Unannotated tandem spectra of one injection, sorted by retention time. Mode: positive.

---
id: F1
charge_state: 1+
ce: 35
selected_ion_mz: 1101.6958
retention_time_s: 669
peak_list:
  339.183: 6
  485.322: 14
  486.251: 11
  504.256: 5
  514.243: 4
  607.255: 9
  632.329: 4
  647.329: 20
  648.316: 6
  665.282: 100
  666.318: 28
  834.283: 4
  891.587: 8
  892.469: 11
  1043.319: 34
  1044.519: 8
  1083.608: 27
  1084.657: 11

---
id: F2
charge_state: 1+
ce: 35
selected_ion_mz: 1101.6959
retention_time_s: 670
peak_list:
  339.037: 7
  391.257: 3
  485.250: 12
  486.220: 9
  504.280: 5
  607.253: 6
  647.242: 20
  648.389: 6
  665.313: 100
  666.294: 23
  745.356: 4
  834.176: 4
  891.050: 4
  892.247: 12
  1043.359: 29
  1044.583: 10
  1083.484: 17
  1084.654: 16

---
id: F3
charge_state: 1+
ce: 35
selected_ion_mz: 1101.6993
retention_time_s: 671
peak_list:
  339.238: 5
  485.273: 10
  486.166: 7
  504.263: 4
  536.133: 3
  607.288: 8
  632.370: 4
  647.271: 23
  648.383: 6
  665.237: 100
  666.329: 24
  834.365: 4
  891.269: 4
  892.384: 17
  1043.322: 30
  1044.480: 11
  1083.571: 24
  1084.648: 14

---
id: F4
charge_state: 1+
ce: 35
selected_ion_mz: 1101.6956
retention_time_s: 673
peak_list:
  339.149: 5
  485.286: 12
  486.267: 9
  607.192: 7
  632.346: 4
  647.237: 18
  648.216: 6
  665.237: 100
  666.281: 28
  745.158: 3
  834.365: 5
  891.219: 4
  892.351: 12
  893.463: 3
  1043.341: 34
  1044.428: 9
  1083.568: 20
  1084.655: 12

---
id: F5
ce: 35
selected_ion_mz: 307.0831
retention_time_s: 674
peak_list:
  130.109: 56
  175.085: 8
  179.089: 3
  180.140: 3
  202.043: 31
  207.993: 5
  209.056: 12
  216.025: 2
  237.907: 5
  242.749: 23
  244.075: 90
  245.166: 14
  260.962: 3
  265.293: 3
  265.910: 52
  270.303: 6
  275.724: 38
  279.959: 100

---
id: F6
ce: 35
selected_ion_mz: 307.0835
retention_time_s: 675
peak_list:
  131.159: 5
  175.182: 8
  179.176: 6
  180.186: 3
  201.986: 30
  208.088: 5
  209.149: 10
  223.096: 2
  233.130: 4
  237.885: 3
  244.006: 91
  245.147: 13
  265.959: 53
  276.273: 16
  279.997: 100

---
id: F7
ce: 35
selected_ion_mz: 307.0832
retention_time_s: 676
peak_list:
  130.121: 100
  131.133: 5
  175.070: 9
  179.207: 7
  180.229: 4
  202.072: 31
  208.150: 10
  209.057: 11
  231.213: 4
  238.078: 3
  242.727: 42
  244.039: 96
  245.160: 18
  265.927: 61
  267.112: 3
  269.728: 37
  280.076: 97
  299.699: 13

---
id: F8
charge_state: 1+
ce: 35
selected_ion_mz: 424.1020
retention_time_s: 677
peak_list:
  259.056: 25
  260.052: 4
  277.049: 64
  278.076: 8
  295.015: 100
  296.131: 9
  349.075: 13
  405.974: 2

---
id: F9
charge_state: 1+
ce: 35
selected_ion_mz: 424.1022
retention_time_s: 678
peak_list:
  259.113: 26
  260.075: 4
  277.007: 60
  278.096: 10
  295.014: 100
  296.115: 10
  349.003: 14
  350.085: 3

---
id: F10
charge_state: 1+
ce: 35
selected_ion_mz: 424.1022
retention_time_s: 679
peak_list:
  259.038: 24
  260.126: 5
  277.010: 68
  278.040: 7
  295.035: 100
  296.141: 8
  349.016: 12

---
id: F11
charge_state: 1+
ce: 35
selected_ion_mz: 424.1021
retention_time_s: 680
peak_list:
  259.077: 27
  260.153: 4
  277.029: 62
  278.057: 11
  295.052: 100
  296.096: 10
  349.040: 14
  406.179: 2

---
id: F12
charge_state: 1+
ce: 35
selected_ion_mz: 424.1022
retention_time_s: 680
peak_list:
  259.068: 27
  260.066: 6
  276.984: 64
  278.000: 7
  294.992: 100
  296.101: 9
  349.045: 14
  406.068: 2

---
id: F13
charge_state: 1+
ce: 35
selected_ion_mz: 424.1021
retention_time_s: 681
peak_list:
  259.074: 26
  260.050: 4
  277.008: 65
  278.011: 7
  295.029: 100
  296.095: 9
  349.057: 10

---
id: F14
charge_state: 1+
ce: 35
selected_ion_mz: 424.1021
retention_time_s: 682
peak_list:
  259.028: 25
  259.983: 5
  277.066: 64
  278.098: 6
  295.038: 100
  296.080: 9
  349.046: 13

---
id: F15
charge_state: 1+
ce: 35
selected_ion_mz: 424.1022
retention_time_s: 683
peak_list:
  259.013: 26
  260.103: 5
  277.015: 61
  278.090: 8
  295.049: 100
  296.131: 9
  349.036: 12
  350.128: 3
  406.097: 2

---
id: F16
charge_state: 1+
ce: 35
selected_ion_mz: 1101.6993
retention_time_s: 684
peak_list:
  339.098: 5
  485.289: 12
  486.236: 11
  536.362: 4
  607.328: 13
  608.378: 4
  647.316: 21
  648.365: 7
  665.276: 100
  666.285: 32
  745.329: 5
  834.291: 5
  891.491: 5
  892.403: 13
  1043.475: 41
  1044.456: 9
  1083.575: 22
  1084.604: 16

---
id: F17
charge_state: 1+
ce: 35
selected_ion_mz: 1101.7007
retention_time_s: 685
peak_list:
  339.265: 6
  485.337: 14
  486.254: 9
  504.328: 4
  607.267: 11
  632.268: 4
  647.217: 22
  648.298: 8
  665.242: 100
  666.243: 25
  745.288: 5
  859.444: 4
  891.404: 6
  892.347: 15
  1043.381: 38
  1044.427: 6
  1083.623: 24
  1084.585: 12

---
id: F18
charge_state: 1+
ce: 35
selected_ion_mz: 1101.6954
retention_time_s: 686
peak_list:
  339.162: 6
  485.279: 14
  486.181: 10
  504.266: 4
  607.308: 10
  632.204: 6
  647.235: 24
  648.261: 9
  665.259: 100
  666.248: 28
  834.249: 7
  859.372: 5
  891.502: 7
  892.464: 13
  1043.380: 35
  1044.526: 5
  1083.486: 20
  1084.592: 9

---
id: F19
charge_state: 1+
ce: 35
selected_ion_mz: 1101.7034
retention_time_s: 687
peak_list:
  339.330: 5
  485.280: 14
  486.317: 10
  504.164: 4
  607.292: 10
  632.287: 4
  647.208: 21
  648.291: 6
  665.299: 100
  666.371: 22
  745.290: 4
  834.331: 6
  859.355: 4
  891.433: 5
  892.428: 12
  1043.438: 34
  1083.600: 20
  1084.543: 12

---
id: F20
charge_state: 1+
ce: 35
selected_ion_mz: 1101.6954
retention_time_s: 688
peak_list:
  339.338: 4
  485.285: 13
  486.306: 9
  504.262: 5
  514.343: 4
  607.294: 8
  632.219: 4
  647.257: 21
  648.350: 7
  665.304: 100
  666.384: 25
  834.394: 6
  891.203: 4
  892.315: 14
  1043.440: 35
  1044.466: 6
  1083.679: 16
  1084.637: 9

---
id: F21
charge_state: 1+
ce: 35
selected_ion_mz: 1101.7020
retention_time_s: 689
peak_list:
  339.203: 6
  485.301: 11
  486.256: 6
  514.264: 5
  607.255: 9
  632.286: 4
  647.282: 21
  648.384: 7
  665.230: 100
  666.242: 23
  834.513: 4
  892.334: 17
  988.381: 3
  1042.906: 5
  1043.509: 30
  1044.471: 6
  1083.527: 26
  1084.670: 10

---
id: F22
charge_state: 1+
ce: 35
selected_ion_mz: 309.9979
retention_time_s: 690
peak_list:
  130.164: 2
  175.091: 11
  180.203: 3
  202.035: 33
  203.095: 3
  208.063: 9
  209.134: 11
  216.022: 3
  222.965: 3
  237.947: 4
  244.055: 87
  245.056: 23
  265.906: 66
  266.985: 5
  279.968: 100
  281.099: 11
  298.712: 3

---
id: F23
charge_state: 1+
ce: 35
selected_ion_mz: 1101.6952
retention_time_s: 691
peak_list:
  339.181: 7
  485.269: 19
  486.220: 14
  504.155: 6
  514.157: 3
  607.227: 11
  632.224: 5
  647.268: 25
  648.282: 6
  665.259: 100
  666.340: 29
  834.373: 4
  891.601: 4
  892.496: 14
  1043.439: 33
  1044.424: 11
  1083.525: 26
  1084.696: 12

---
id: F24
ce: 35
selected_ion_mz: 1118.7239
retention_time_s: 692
peak_list:
  570.476: 3
  666.471: 2
  1043.415: 3
  1053.034: 2
  1083.136: 4
  1083.814: 2
  1101.460: 100

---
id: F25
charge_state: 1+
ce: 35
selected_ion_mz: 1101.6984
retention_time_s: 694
peak_list:
  339.207: 6
  485.320: 13
  486.372: 7
  487.413: 4
  504.305: 5
  607.283: 9
  632.342: 4
  647.293: 25
  648.349: 10
  665.253: 100
  666.337: 31
  834.275: 5
  892.401: 12
  971.480: 4
  1043.341: 39
  1044.577: 12
  1083.610: 17
  1084.635: 15

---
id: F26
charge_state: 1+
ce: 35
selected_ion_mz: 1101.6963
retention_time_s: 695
peak_list:
  339.203: 5
  485.309: 15
  486.211: 8
  504.298: 5
  607.246: 9
  647.284: 23
  648.420: 8
  665.227: 100
  666.229: 29
  745.299: 4
  834.315: 5
  859.214: 5
  891.538: 7
  892.391: 13
  1043.403: 35
  1044.438: 8
  1083.577: 25
  1084.620: 13

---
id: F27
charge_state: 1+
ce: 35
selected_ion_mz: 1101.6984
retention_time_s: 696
peak_list:
  339.083: 5
  485.323: 12
  486.332: 8
  536.237: 5
  607.281: 6
  647.300: 27
  648.248: 5
  665.230: 100
  666.259: 33
  745.406: 5
  834.362: 4
  859.432: 5
  891.570: 5
  892.463: 15
  1043.368: 33
  1044.463: 10
  1083.667: 24
  1084.757: 11

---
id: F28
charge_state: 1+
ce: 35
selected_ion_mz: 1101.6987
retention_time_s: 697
peak_list:
  339.264: 5
  485.282: 14
  486.281: 12
  504.117: 6
  607.225: 12
  632.199: 5
  647.230: 17
  648.312: 8
  665.268: 100
  666.248: 35
  833.769: 4
  834.373: 4
  891.299: 7
  892.326: 8
  1043.371: 34
  1044.339: 8
  1083.493: 18
  1084.576: 13

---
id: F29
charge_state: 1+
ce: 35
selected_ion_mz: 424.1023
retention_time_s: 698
peak_list:
  259.075: 59
  260.185: 8
  276.979: 100
  277.985: 13
  295.008: 74
  296.140: 6
  349.051: 17
  350.105: 2
  406.006: 3

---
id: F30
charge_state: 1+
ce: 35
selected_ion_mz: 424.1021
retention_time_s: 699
peak_list:
  259.039: 52
  260.133: 8
  277.016: 100
  278.007: 12
  295.042: 67
  296.105: 6
  349.073: 15
  350.046: 2

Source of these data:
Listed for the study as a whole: Arabidopsis thaliana, blank sample
Instrument: LTQ-FT (Thermo Fisher Scientific)
This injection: organism: Arabidopsis thaliana; ecotype: Col-0; genotype: wild-type; tissue: leaf
Study: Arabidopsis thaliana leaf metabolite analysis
